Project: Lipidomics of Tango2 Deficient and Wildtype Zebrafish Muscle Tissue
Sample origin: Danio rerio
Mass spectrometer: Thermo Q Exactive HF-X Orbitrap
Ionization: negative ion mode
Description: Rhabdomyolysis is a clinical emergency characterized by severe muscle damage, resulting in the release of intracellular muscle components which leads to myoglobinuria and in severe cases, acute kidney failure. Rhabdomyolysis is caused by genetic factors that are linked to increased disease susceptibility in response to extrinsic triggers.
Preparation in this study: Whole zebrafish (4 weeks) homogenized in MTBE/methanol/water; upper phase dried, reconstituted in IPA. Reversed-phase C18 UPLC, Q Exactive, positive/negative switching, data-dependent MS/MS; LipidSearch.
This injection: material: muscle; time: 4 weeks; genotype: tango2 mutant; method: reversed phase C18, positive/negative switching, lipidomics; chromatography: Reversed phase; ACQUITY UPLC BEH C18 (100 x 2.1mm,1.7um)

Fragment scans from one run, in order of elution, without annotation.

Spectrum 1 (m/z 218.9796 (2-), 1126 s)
| m/z | abundance |
| ---: | ---: |
| 202.887 | 2663 |
| 201.879 | 3170 |
| 201.835 | 6702 |
| 199.000 | 2068 |
| 198.982 | 3571 |
| 184.876 | 2670 |
| 175.037 | 2657 |
| 174.990 | 10000 |
| 172.883 | 3029 |
| 170.987 | 1885 |
| 161.857 | 2174 |
| 160.841 | 3922 |
| 158.892 | 2943 |
| 129.867 | 5335 |
| 128.870 | 1973 |
| 127.870 | 2166 |
| 61.987 | 5097 |
| 60.934 | 2304 |

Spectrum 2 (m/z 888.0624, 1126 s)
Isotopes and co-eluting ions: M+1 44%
| m/z | abundance |
| ---: | ---: |
| 701.691 | 10000 |
| 557.505 | 5928 |
| 237.682 | 6050 |
| 156.462 | 5786 |
| 104.797 | 5015 |
| 101.144 | 4929 |
| 76.694 | 5234 |
| 75.762 | 5293 |
| 70.251 | 5737 |
| 65.691 | 5308 |
| 64.587 | 4983 |

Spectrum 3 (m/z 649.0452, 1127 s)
| m/z | abundance |
| ---: | ---: |
| 649.046 | 10000 |
| 629.042 | 327 |
| 580.054 | 158 |
| 435.023 | 1935 |
| 387.026 | 245 |
| 367.020 | 178 |
| 347.012 | 269 |
| 327.001 | 131 |
| 213.015 | 298 |
| 185.773 | 121 |
| 113.155 | 120 |
| 60.936 | 159 |
| 60.933 | 189 |

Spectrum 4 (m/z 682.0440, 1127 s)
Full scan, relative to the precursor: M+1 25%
| m/z | abundance |
| ---: | ---: |
| 682.043 | 4351 |
| 650.055 | 810 |
| 470.304 | 453 |
| 453.034 | 10000 |
| 395.432 | 399 |
| 383.133 | 389 |
| 343.369 | 391 |
| 301.708 | 1017 |
| 229.010 | 763 |
| 213.015 | 3826 |
| 171.140 | 378 |
| 143.011 | 1986 |
| 127.977 | 413 |
| 92.916 | 381 |
| 60.935 | 864 |

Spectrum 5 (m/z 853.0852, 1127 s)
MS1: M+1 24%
| m/z | abundance |
| ---: | ---: |
| 853.087 | 10000 |
| 774.973 | 2258 |
| 702.237 | 3789 |
| 702.116 | 2913 |
| 450.039 | 1888 |
| 301.705 | 7417 |
| 233.295 | 1884 |
| 60.931 | 4587 |

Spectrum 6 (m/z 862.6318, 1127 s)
| m/z | abundance |
| ---: | ---: |
| 843.882 | 4505 |
| 701.913 | 7200 |
| 539.013 | 5006 |
| 213.015 | 6821 |
| 197.824 | 4685 |
| 102.895 | 3706 |
| 75.063 | 3857 |
| 60.935 | 10000 |

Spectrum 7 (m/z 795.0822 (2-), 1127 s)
| m/z | abundance |
| ---: | ---: |
| 795.081 | 10000 |
| 566.892 | 2095 |
| 446.706 | 2042 |
| 385.959 | 1941 |
| 185.327 | 1824 |
| 148.382 | 1766 |
| 104.201 | 1793 |
| 92.004 | 1782 |
| 88.620 | 1864 |
| 67.809 | 1753 |
| 60.931 | 5952 |

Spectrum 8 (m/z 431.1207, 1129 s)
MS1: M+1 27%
| m/z | abundance |
| ---: | ---: |
| 431.115 | 1798 |
| 411.004 | 956 |
| 390.997 | 514 |
| 370.996 | 381 |
| 231.075 | 10000 |
| 231.011 | 657 |
| 211.068 | 341 |
| 199.038 | 5981 |
| 187.097 | 303 |
| 173.058 | 3684 |
| 171.056 | 556 |
| 143.049 | 588 |
| 60.933 | 396 |
| 57.009 | 387 |

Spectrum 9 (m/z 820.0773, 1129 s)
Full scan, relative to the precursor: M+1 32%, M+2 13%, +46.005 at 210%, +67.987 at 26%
| m/z | abundance |
| ---: | ---: |
| 820.084 | 10000 |
| 461.033 | 1842 |
| 256.245 | 1667 |
| 219.114 | 3076 |
| 219.087 | 5952 |
| 205.140 | 1407 |
| 63.969 | 1343 |

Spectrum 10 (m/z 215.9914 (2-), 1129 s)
| m/z | abundance |
| ---: | ---: |
| 172.993 | 308 |
| 170.871 | 340 |
| 157.863 | 3030 |
| 126.881 | 771 |
| 125.872 | 10000 |
| 61.987 | 359 |

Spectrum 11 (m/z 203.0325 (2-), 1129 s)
| m/z | abundance |
| ---: | ---: |
| 221.843 | 457 |
| 203.032 | 3435 |
| 160.892 | 688 |
| 159.042 | 10000 |
| 123.877 | 310 |

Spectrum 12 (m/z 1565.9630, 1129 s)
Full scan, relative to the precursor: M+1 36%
| m/z | abundance |
| ---: | ---: |
| 899.129 | 2324 |
| 823.981 | 2607 |
| 710.793 | 10000 |
| 359.642 | 2559 |
| 301.651 | 5869 |
| 243.617 | 2218 |
| 216.953 | 1914 |
| 213.552 | 2240 |
| 207.257 | 2181 |
| 158.142 | 2401 |
| 124.897 | 2054 |
